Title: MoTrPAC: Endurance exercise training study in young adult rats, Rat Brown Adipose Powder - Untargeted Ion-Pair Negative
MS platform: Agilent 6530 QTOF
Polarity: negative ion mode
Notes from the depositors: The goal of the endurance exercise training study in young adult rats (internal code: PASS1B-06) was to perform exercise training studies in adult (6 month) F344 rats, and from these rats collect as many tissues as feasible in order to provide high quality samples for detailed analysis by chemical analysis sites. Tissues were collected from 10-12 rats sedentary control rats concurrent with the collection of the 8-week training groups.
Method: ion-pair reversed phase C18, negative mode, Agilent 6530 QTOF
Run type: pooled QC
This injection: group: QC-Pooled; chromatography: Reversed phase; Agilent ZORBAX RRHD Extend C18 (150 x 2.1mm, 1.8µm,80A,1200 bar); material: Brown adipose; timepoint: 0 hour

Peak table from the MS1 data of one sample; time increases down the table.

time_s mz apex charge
741 650.814 4.5e3 -
741 820.769 4.1e3 -
741 905.747 3.2e3 -
742 210.151 4.4e3 -
744 735.792 4.0e3 -
744 408.056 2.8e3 -
744 1160.680 2.5e3 -
748 414.261 1.0e4 1
748 872.147 3.3e3 1
748 924.126 2.7e3 1
748 918.109 2.6e3 -
748 748.154 2.6e3 -
749 1009.103 3.0e3 -
752 481.017 2.2e3 1
753 549.010 2.3e3 1
755 1075.702 2.8e3 -
755 573.032 2.6e3 -
755 294.983 2.4e3 -
756 591.034 2.6e3 -
757 613.026 2.6e3 -
758 605.034 2.4e3 -
758 1160.679 2.4e3 -
759 597.247 4.7e3 1
759 760.479 4.2e3 -
759 510.254 3.3e3 -
760 599.261 4.2e3 1
760 484.376 2.6e3 -
760 454.049 2.6e3 -
760 682.224 2.5e3 -
764 633.040 2.6e3 -
764 423.011 2.2e3 -
765 587.035 3.0e3 -
765 541.034 2.8e3 -
765 673.036 2.4e3 -
765 457.021 2.2e3 -
766 545.026 3.6e3 1
766 555.037 2.3e3 -
768 563.021 4.0e3 -
768 513.025 3.9e3 1
768 611.031 3.2e3 1
768 525.024 3.2e3 -
768 477.027 2.5e3 -
769 625.035 2.5e3 -
771 864.181 1.1e4 1
771 401.010 2.3e3 -
772 886.163 3.1e3 1
772 473.018 2.9e3 -
772 491.021 2.8e3 -
772 477.018 2.4e3 -
772 455.022 2.2e3 -
773 705.035 3.3e3 -
773 431.288 2.8e3 -
773 489.026 2.5e3 -
774 591.035 3.6e3 -
775 400.245 2.3e3 -
776 437.022 2.8e3 -
776 711.048 2.3e3 -
776 391.005 2.3e3 -
776 395.012 2.2e3 -
777 653.036 3.5e3 -
777 465.017 3.1e3 -
777 423.010 2.9e3 -
778 521.016 3.5e3 -
778 445.018 2.2e3 -
779 747.045 2.6e3 -
779 743.046 2.6e3 -
780 469.024 3.4e3 -
780 509.028 3.3e3 -
780 745.043 3.0e3 -
780 440.226 2.1e3 -
781 558.329 5.3e3 -
781 595.029 5.1e3 -
781 547.025 4.7e3 -
781 605.038 3.9e3 -
781 523.023 3.6e3 -
781 428.277 3.6e3 -
781 515.027 3.2e3 -
781 555.353 2.7e3 -
782 511.030 3.5e3 -
782 447.017 2.9e3 -
782 531.022 5.0e3 1
782 571.030 3.8e3 -
782 723.035 3.6e3 -
782 433.009 2.5e3 -
782 407.010 2.4e3 -
782 451.016 2.4e3 -
783 455.015 4.4e3 -
783 617.033 4.3e3 -
783 459.015 3.1e3 -
784 501.027 4.5e3 -
784 465.013 3.5e3 -
784 773.038 3.1e3 -
785 143.108 6.0e3 -
785 561.029 5.2e3 1
785 691.045 4.0e3 -
786 657.035 4.7e3 -
786 553.028 3.7e3 -
786 507.023 3.1e3 -
786 496.274 2.9e3 -
787 251.096 7.3e3 -
787 385.271 4.9e3 -
787 511.021 3.6e3 -
787 649.030 3.6e3 -
787 509.017 3.3e3 -
787 413.011 2.5e3 -
787 437.013 2.2e3 -
788 551.029 6.4e3 -
788 593.029 5.0e3 -
788 547.034 4.3e3 -
788 573.030 4.1e3 -
788 589.031 4.1e3 -
788 401.007 3.2e3 3
788 475.015 3.1e3 -
788 441.006 3.0e3 -
788 443.014 2.3e3 -
789 498.289 5.5e3 -
789 519.024 5.4e3 -
789 579.029 5.3e3 -
789 473.010 4.9e3 -
789 535.020 4.5e3 1
789 529.026 4.4e3 -
789 517.018 4.4e3 -
789 589.037 4.0e3 -
789 497.022 3.7e3 -
789 525.028 3.4e3 -
789 467.015 3.4e3 -
789 459.006 2.6e3 -
789 427.011 2.5e3 -
789 582.035 2.2e3 -
790 583.028 5.9e3 -
790 547.024 4.4e3 -
790 499.020 4.2e3 -
790 513.022 3.9e3 1
790 378.154 3.9e3 -
790 479.020 3.3e3 -
790 381.007 2.3e3 -
790 885.048 2.2e3 -
791 563.027 5.7e3 -
791 487.019 5.1e3 -
791 543.024 4.8e3 1
791 559.027 4.7e3 1
791 503.014 4.0e3 -
791 527.028 4.0e3 -
791 453.011 2.9e3 -
791 509.025 2.9e3 -
791 375.178 2.7e3 -
791 919.041 2.2e3 -
792 613.026 5.8e3 -
792 599.025 5.2e3 -
792 677.034 5.0e3 -
792 573.022 4.5e3 -
792 575.030 4.3e3 -
792 541.024 4.2e3 -
792 603.035 4.0e3 -
792 495.022 3.8e3 -
792 532.021 2.6e3 -
792 419.001 2.4e3 -
792 433.014 2.4e3 -
792 642.042 2.3e3 -
792 692.047 2.3e3 -
792 435.015 2.2e3 -
793 577.028 5.1e3 -
793 485.013 3.7e3 -
793 451.006 2.8e3 -
793 481.016 2.8e3 -
793 863.051 2.7e3 -
793 425.003 2.7e3 -
793 684.037 2.3e3 -
794 1166.695 5.9e3 -
794 537.021 5.5e3 -
794 609.034 5.1e3 1
794 565.032 4.9e3 -
794 523.012 4.5e3 -
794 591.034 4.2e3 -
794 527.015 3.6e3 -
794 493.021 3.3e3 -
794 594.031 2.4e3 -
794 778.040 2.2e3 -
795 601.029 6.5e3 1
795 625.035 5.3e3 -
795 765.040 3.6e3 -
795 598.033 3.1e3 -
795 853.041 3.1e3 -
795 439.007 2.8e3 -
795 475.012 2.7e3 -
795 574.034 2.4e3 -
796 505.015 5.7e3 -
796 545.019 4.3e3 -
796 533.027 4.3e3 -
796 678.040 3.5e3 -
796 525.020 3.3e3 -
796 471.012 3.1e3 -
796 433.008 3.0e3 -
796 588.026 2.6e3 -
796 445.009 2.5e3 -
796 401.003 2.4e3 -
796 558.031 2.4e3 -
796 421.011 2.4e3 -
796 810.042 2.2e3 -
797 569.023 6.5e3 -
797 549.020 4.9e3 -
797 621.033 4.9e3 -
797 671.037 4.8e3 -
797 567.025 4.5e3 -
797 483.011 4.3e3 -
797 783.048 4.1e3 -
797 936.237 4.0e3 -
797 501.014 3.6e3 -
797 457.010 3.0e3 -
797 875.056 2.6e3 1
797 550.016 2.4e3 -
797 750.050 2.2e3 -
798 659.034 5.3e3 -
798 515.015 4.9e3 -
798 819.042 3.9e3 -
798 793.042 3.4e3 -
798 608.031 2.8e3 -
798 620.034 2.5e3 -
798 897.060 2.4e3 -
798 893.054 2.2e3 -
799 627.030 5.9e3 -
799 707.036 4.7e3 -
799 914.196 4.0e3 1
799 455.009 3.2e3 -
799 463.016 3.1e3 -
799 885.055 2.6e3 -
799 650.034 2.5e3 -
799 730.042 2.5e3 -
799 590.030 2.4e3 -
799 706.045 2.3e3 -
799 601.324 2.2e3 -
800 665.037 5.8e3 -
800 617.026 5.5e3 -
800 551.020 5.0e3 -
800 733.037 4.9e3 -
800 539.021 4.3e3 -
800 821.050 4.0e3 -
800 761.037 3.8e3 -
800 477.014 3.5e3 -
800 849.048 3.4e3 -
800 642.040 3.4e3 -
800 489.013 3.4e3 -
800 861.058 3.1e3 -
800 867.051 3.0e3 -
800 612.030 2.8e3 -
800 640.037 2.7e3 -
800 532.025 2.6e3 -
800 891.056 2.5e3 -
800 435.008 2.4e3 -
800 897.043 2.2e3 -
800 586.020 2.1e3 -
801 491.009 3.7e3 -
801 614.030 3.2e3 -
801 507.016 3.2e3 -
801 863.061 3.0e3 -
801 859.048 3.0e3 -
801 881.057 2.9e3 -
801 871.059 2.8e3 -
801 576.033 2.6e3 -
801 670.048 2.5e3 -
801 772.042 2.4e3 -
801 895.054 2.3e3 -
802 639.034 5.4e3 1
802 515.023 4.3e3 -
802 553.019 3.7e3 -
802 869.060 3.3e3 -
802 724.038 3.2e3 -
802 865.063 3.2e3 -
802 622.037 2.5e3 -
802 636.040 2.5e3 -
802 883.054 2.5e3 1
802 556.024 2.2e3 -
802 919.054 2.2e3 -
803 633.032 6.2e3 -
803 615.026 6.1e3 -
803 699.034 5.3e3 -
803 595.025 5.2e3 -
803 667.040 4.8e3 -
803 801.048 4.5e3 -
803 495.012 3.3e3 -
803 648.038 3.2e3 -
803 760.041 3.0e3 -
803 670.038 2.9e3 -
803 606.032 2.4e3 -
803 887.052 2.3e3 -
804 581.023 5.4e3 -
804 565.024 4.8e3 -
804 585.029 4.7e3 -
804 855.051 3.3e3 1
804 853.050 3.3e3 -
804 654.046 2.7e3 -
804 610.030 2.6e3 -
804 578.033 2.5e3 -
804 720.049 2.4e3 -
804 770.047 2.4e3 -
804 592.034 2.3e3 -
804 742.055 2.2e3 -
805 679.034 5.7e3 1
805 607.031 5.2e3 -
805 781.046 4.4e3 -
805 833.053 4.2e3 -
805 513.012 3.7e3 -
806 619.027 6.7e3 -
806 587.022 6.0e3 -
806 555.017 5.4e3 3
806 753.044 5.3e3 -
806 721.041 5.1e3 -
806 749.044 5.0e3 1
806 731.031 4.5e3 -
806 563.021 4.4e3 -
806 817.054 4.0e3 -
806 837.051 3.8e3 -
806 632.029 2.9e3 -
806 493.013 2.9e3 -
806 624.030 2.8e3 -
806 529.065 2.4e3 -
807 684.239 1.1e4 1
807 769.216 8.3e3 1
807 854.193 7.3e3 1
807 651.030 6.6e3 1
807 683.034 6.4e3 1
807 647.035 5.9e3 -
807 771.043 5.8e3 1
807 939.170 5.6e3 1
807 1024.148 5.0e3 1
807 755.043 5.0e3 -
807 458.240 4.3e3 -
807 449.149 4.2e3 -
807 855.061 3.8e3 -
807 831.053 3.8e3 -
807 1109.125 3.7e3 -
807 851.058 3.7e3 -
807 1194.104 3.6e3 -
807 879.057 2.9e3 1
807 873.056 2.8e3 -
807 439.001 2.5e3 -
807 499.012 2.5e3 -
808 892.210 6.1e3 -
808 675.035 6.0e3 -
808 655.032 5.7e3 -
808 805.048 5.7e3 1
808 611.025 5.5e3 -
808 643.033 5.3e3 1
808 757.040 5.3e3 -
808 625.026 5.0e3 1
808 785.046 4.8e3 -
808 795.045 4.5e3 -
808 589.020 4.1e3 -
808 827.047 4.0e3 -
808 519.014 3.5e3 -
808 531.017 3.3e3 -
808 843.052 3.3e3 -
808 471.007 2.9e3 -
808 596.031 2.8e3 -
808 481.009 2.8e3 -
808 594.033 2.7e3 -
808 901.063 2.6e3 -
808 668.030 2.6e3 -
808 600.028 2.6e3 -
808 604.032 2.5e3 -
808 915.057 2.2e3 -
808 449.004 2.2e3 -
809 727.034 6.6e3 -
809 649.024 6.4e3 -
809 705.037 6.4e3 -
809 741.040 6.2e3 -
809 669.028 6.2e3 -
809 759.039 6.0e3 -
809 725.038 5.8e3 -
809 597.031 5.4e3 -
809 673.038 5.3e3 -
809 799.051 5.2e3 -
809 789.045 5.2e3 -
809 769.046 5.1e3 1
809 717.038 5.1e3 1
809 623.026 5.0e3 -
809 797.049 4.8e3 -
809 783.052 4.7e3 -
809 809.046 4.5e3 1
809 793.050 4.4e3 -
809 635.034 4.4e3 -
809 815.049 4.2e3 -
809 829.054 4.0e3 -
809 575.024 3.9e3 -
809 841.050 3.9e3 -
809 835.056 3.8e3 -
809 722.046 3.5e3 -
809 774.049 3.5e3 -
809 859.057 3.5e3 -
809 658.039 3.2e3 -
809 638.034 3.0e3 -
809 887.066 2.7e3 1
809 778.053 2.6e3 -
809 618.032 2.4e3 -
809 877.056 2.4e3 -
809 568.017 2.2e3 -
810 316.921 8.9e3 -
810 695.032 6.5e3 1
810 745.035 6.1e3 1
810 629.033 6.1e3 1
